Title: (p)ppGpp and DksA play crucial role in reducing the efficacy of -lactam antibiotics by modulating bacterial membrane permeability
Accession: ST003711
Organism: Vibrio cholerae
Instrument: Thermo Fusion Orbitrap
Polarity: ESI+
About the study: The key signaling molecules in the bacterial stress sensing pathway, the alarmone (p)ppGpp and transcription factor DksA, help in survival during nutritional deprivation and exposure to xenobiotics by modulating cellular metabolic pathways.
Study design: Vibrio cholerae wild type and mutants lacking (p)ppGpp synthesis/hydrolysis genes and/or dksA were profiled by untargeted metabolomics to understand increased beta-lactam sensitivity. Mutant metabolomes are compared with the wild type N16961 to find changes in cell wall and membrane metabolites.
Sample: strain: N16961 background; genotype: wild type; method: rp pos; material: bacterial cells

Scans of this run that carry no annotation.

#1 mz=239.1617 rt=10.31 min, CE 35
S above 20% of base peak: m/z 239.1629
M 5-20%: m/z 57.0701,75.9539,81.0701,95.0858,119.0751,119.0861,149.9818,150.0011,150.0132

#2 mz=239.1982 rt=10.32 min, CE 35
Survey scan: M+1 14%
S above 20% of base peak: m/z 239.1992
M 5-20%: m/z 67.0547,81.0703,109.1017
W below 5%: m/z 207.2240

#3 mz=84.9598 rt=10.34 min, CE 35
S above 20% of base peak: m/z 51.1662,72.5429,73.9659

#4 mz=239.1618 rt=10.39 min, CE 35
S above 20% of base peak: m/z 239.1628
M 5-20%: m/z 57.0702,67.0546,69.0702,77.0994,81.0702,81.8808,95.0859,109.1016,119.0860,120.1023,128.9092,130.1402

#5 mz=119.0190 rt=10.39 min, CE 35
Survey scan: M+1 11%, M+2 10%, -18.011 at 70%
S above 20% of base peak: m/z 53.5247,59.3233,71.7089,87.0809,89.1399,91.8820

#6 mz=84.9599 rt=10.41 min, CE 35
S above 20% of base peak: m/z 52.7363,60.2654,63.8358,64.7764,76.1875

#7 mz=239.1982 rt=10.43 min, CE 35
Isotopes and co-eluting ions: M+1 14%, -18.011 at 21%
S above 20% of base peak: m/z 239.1992
M 5-20%: m/z 67.0546,69.0702,81.0704
W below 5%: m/z 55.0307,96.0305,182.0599

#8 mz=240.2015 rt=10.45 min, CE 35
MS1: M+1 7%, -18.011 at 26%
S above 20% of base peak: m/z 58.0889,90.9992,141.8444,240.2023

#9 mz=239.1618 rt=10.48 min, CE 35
S above 20% of base peak: m/z 239.1628
M 5-20%: m/z 50.9357,51.0458,57.0701,81.0703,154.1865,154.9279,224.0611

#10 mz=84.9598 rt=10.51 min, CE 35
S above 20% of base peak: m/z 55.1549,62.0572,74.5591

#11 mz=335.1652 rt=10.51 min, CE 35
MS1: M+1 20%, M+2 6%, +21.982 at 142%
S above 20% of base peak: m/z 54.0787,57.0702,71.0858,85.1015,89.0602,102.8640,129.9431,149.9608,149.9933,150.0037,176.1504,314.8412

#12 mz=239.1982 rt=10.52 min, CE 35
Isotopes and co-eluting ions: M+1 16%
S above 20% of base peak: m/z 239.1993
M 5-20%: m/z 69.0701,81.0703,95.0859,107.0862,114.8869
W below 5%: m/z 71.9241

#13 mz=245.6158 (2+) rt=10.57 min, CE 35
S above 20% of base peak: m/z 136.9319,154.9425,171.0146,172.9532,201.0255,210.9690,228.9795,231.0361,429.1739,447.1843
M 5-20%: m/z 57.0702,87.8401,163.2273,168.9757,170.0270,266.1591,286.2661,288.4744,293.1800,311.1915,381.6267,448.1881

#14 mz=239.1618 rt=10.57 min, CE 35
S above 20% of base peak: m/z 239.1630
M 5-20%: m/z 56.9048,57.0701,57.9791,67.0547,69.0702,89.0602,92.8821,95.0859,114.0335,133.1017,153.8737

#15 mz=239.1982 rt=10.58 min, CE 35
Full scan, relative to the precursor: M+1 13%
S above 20% of base peak: m/z 239.1992
M 5-20%: m/z 69.0703,95.0861,105.0702,109.1014
W below 5%: m/z 67.0545,170.2185,214.0031,231.9909

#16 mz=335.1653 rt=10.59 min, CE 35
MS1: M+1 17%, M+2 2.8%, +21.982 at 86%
S above 20% of base peak: m/z 74.0968,87.9669,217.1969,283.8239,335.1647

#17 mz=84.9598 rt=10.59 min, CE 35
S above 20% of base peak: m/z 56.9654,67.9007,70.3178

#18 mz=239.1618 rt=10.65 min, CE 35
S above 20% of base peak: m/z 113.0600,239.1627
M 5-20%: m/z 73.0472,81.0703,109.1016

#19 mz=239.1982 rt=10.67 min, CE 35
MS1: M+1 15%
S above 20% of base peak: m/z 239.1993
M 5-20%: m/z 57.0702,95.0859,113.0603
W below 5%: m/z 109.9193,117.8599

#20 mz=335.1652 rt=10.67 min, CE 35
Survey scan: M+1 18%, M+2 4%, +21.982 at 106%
S above 20% of base peak: m/z 189.1280,335.1642
M 5-20%: m/z 67.0544,122.1228,141.8667,149.0237,179.8149,320.6708

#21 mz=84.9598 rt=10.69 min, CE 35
S above 20% of base peak: m/z 53.7928,57.2863,63.7120,71.5463,71.5732

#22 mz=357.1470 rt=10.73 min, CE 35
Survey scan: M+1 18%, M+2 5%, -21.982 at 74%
S above 20% of base peak: m/z 357.1487
W below 5%: m/z 57.0701,69.0704,191.8791,306.9482,320.1320,329.9755

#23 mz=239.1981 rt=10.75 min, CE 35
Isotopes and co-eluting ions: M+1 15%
S above 20% of base peak: m/z 239.1993
M 5-20%: m/z 52.9966,67.0546,95.0859,113.0600,146.9712
W below 5%: m/z 61.0194,76.0125

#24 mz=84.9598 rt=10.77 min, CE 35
S above 20% of base peak: m/z 50.2592,50.7017,52.9464,54.8685,58.5688,67.8718,68.4199

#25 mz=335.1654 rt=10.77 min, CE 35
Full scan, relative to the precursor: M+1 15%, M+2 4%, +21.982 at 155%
S above 20% of base peak: m/z 66.9488,67.0064,81.0702,95.0861,96.1260,112.0845,178.0027,189.1274,244.8099,335.1641

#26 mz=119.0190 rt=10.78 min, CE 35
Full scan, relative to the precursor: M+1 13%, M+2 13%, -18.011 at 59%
S above 20% of base peak: m/z 53.0726,64.0383,69.0703,72.0448,72.0811,78.0790

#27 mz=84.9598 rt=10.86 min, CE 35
S above 20% of base peak: m/z 53.2191,56.9651,64.8143,67.7445,70.1552,75.4171,77.5207,81.6285

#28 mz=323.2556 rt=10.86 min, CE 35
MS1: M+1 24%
S above 20% of base peak: m/z 323.2573
M 5-20%: m/z 80.9482,102.9998,277.2147

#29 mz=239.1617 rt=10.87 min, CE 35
S above 20% of base peak: m/z 239.1626
M 5-20%: m/z 57.0700,60.9060,81.9981,149.9724,149.9826,150.0593,164.8734

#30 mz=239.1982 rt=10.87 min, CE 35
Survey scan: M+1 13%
S above 20% of base peak: m/z 239.1992
M 5-20%: m/z 67.0547,81.0703,83.0856,107.0856
W below 5%: m/z 58.9093

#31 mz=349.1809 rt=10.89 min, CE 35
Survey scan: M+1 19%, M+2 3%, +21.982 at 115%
S above 20% of base peak: m/z 57.0577,57.0702,74.0968,89.0601,91.9124,132.9954,176.9852,231.1739,268.1730,292.2311,317.1433,324.3578,342.3518,349.1817

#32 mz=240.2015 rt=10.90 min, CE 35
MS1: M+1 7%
S above 20% of base peak: m/z 99.1258,140.9637,240.2025

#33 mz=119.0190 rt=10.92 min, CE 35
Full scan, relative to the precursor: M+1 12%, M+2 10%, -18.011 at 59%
S above 20% of base peak: m/z 69.0702,70.0390,72.0447,72.0811,87.0809,90.0561

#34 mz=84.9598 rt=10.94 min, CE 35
S above 20% of base peak: m/z 60.2649,60.9944,64.3929,64.7749,71.3647,71.3720,72.2425,80.0604

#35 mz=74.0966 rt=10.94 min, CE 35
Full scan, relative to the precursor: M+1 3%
S above 20% of base peak: m/z 74.0969
W below 5%: m/z 55.0545,69.7151,70.1461

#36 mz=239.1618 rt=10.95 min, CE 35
S above 20% of base peak: m/z 239.1627
M 5-20%: m/z 52.0191,81.0704,130.8715,137.1082,156.0982

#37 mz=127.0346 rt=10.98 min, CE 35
S above 20% of base peak: m/z 67.0546,69.0702,86.1234,97.0080,99.0037,109.1017,113.0196,113.9744,124.9605

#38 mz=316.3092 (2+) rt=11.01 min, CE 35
S above 20% of base peak: m/z 58.0655,140.1441,316.3109,450.4298,492.4770,493.4796
M 5-20%: m/z 57.0703,69.0703,80.9483,81.0702,83.0859,88.0219,95.0859,109.1018,116.0534,173.5358,241.3656,245.0796,263.2388,394.3666,451.4324,518.4913

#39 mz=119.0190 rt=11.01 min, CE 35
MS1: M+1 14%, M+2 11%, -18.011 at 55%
S above 20% of base peak: m/z 58.9079,72.0812,87.0808,91.0546

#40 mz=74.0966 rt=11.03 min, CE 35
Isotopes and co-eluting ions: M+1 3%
S above 20% of base peak: m/z 74.0969
W below 5%: m/z 50.9274,55.0545,56.8552,63.5911,67.7098

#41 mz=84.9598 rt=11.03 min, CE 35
S above 20% of base peak: m/z 57.0808,60.8487,62.5149,66.0643,73.4423,81.9127

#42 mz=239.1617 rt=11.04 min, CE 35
S above 20% of base peak: m/z 239.1629
M 5-20%: m/z 57.0702,71.0495,71.8960,80.0591,81.0702,105.0340,126.8369,182.9095,185.9408,192.1109

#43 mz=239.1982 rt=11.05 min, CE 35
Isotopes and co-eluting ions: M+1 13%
S above 20% of base peak: m/z 239.1994
M 5-20%: m/z 137.0653,137.0970,174.9527,204.8450

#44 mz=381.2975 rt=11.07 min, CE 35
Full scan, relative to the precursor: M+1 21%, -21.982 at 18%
S above 20% of base peak: m/z 381.2993

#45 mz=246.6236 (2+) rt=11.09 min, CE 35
S above 20% of base peak: m/z 50.6944,56.9594,57.0701,59.0494,59.1334,69.3931,79.0544,89.0601,89.5748,94.9201,105.7463,136.9314,154.9422,158.3739,164.2762,171.0070,173.5347,189.0179,202.9295,221.0916,429.5211,449.1995

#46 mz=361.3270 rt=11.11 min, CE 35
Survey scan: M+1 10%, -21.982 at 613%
S above 20% of base peak: m/z 361.3288
W below 5%: m/z 110.8672,210.8280,228.2607

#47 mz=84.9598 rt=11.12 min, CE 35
S above 20% of base peak: m/z 50.5033,54.8323,55.2414,56.9648,64.3324,65.2646,68.1791,74.6986,82.6598

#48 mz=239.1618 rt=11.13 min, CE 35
S above 20% of base peak: m/z 239.1626
M 5-20%: m/z 56.9311,71.0004,156.9133,210.2415

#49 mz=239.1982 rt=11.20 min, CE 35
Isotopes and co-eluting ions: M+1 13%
S above 20% of base peak: m/z 239.1992
M 5-20%: m/z 67.0545,89.1709,90.1678,92.6853,119.2991,130.7076,174.5606,218.5119

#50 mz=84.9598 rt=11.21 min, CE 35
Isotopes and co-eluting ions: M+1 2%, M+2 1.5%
S above 20% of base peak: m/z 56.9650,67.2495,68.6763,81.7423,81.9199

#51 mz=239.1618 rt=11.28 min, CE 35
S above 20% of base peak: m/z 239.1631
M 5-20%: m/z 89.0600,101.9998,108.9746,110.9457,119.8848,123.1175,149.9924,150.0014,162.8657,163.9570,189.1006

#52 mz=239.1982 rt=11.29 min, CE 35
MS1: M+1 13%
S above 20% of base peak: m/z 239.1992
M 5-20%: m/z 57.0703,72.9659,81.0701,89.0601,95.0858,115.9413,145.9405,181.9025,189.0122,230.1627

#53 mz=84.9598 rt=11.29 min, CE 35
S above 20% of base peak: m/z 56.7893,56.9651,65.6335,66.5624,73.1577

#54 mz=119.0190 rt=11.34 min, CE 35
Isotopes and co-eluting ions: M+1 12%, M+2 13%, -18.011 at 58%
S above 20% of base peak: m/z 53.5766,57.1437,67.7920,69.4078,72.0810,79.4513,79.5369,85.7265,86.7743,87.0809,104.8395

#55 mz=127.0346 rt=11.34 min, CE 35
S above 20% of base peak: m/z 55.9357,60.9866,69.0701,71.0495,79.0546,81.0703,85.0655,88.9330,109.1018,113.0195,123.0691

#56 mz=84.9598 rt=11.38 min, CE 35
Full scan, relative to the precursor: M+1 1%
S above 20% of base peak: m/z 56.9651,70.6529,81.3530

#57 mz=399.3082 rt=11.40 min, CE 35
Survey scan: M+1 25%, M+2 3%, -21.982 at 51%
S above 20% of base peak: m/z 399.3098
W below 5%: m/z 61.0093,71.0858,81.0701,82.0530,86.9463,107.8978,235.7845,296.2962,297.0330,368.2316

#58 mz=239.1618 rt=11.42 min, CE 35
S above 20% of base peak: m/z 239.1626
M 5-20%: m/z 64.0420

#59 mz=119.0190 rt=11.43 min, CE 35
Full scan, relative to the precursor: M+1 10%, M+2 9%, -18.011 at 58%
S above 20% of base peak: m/z 52.5938,69.0702,69.8199,72.0811,87.7860,96.0886,96.1801,109.7023

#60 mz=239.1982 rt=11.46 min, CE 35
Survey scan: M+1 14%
S above 20% of base peak: m/z 239.1992
M 5-20%: m/z 69.0702,79.9316
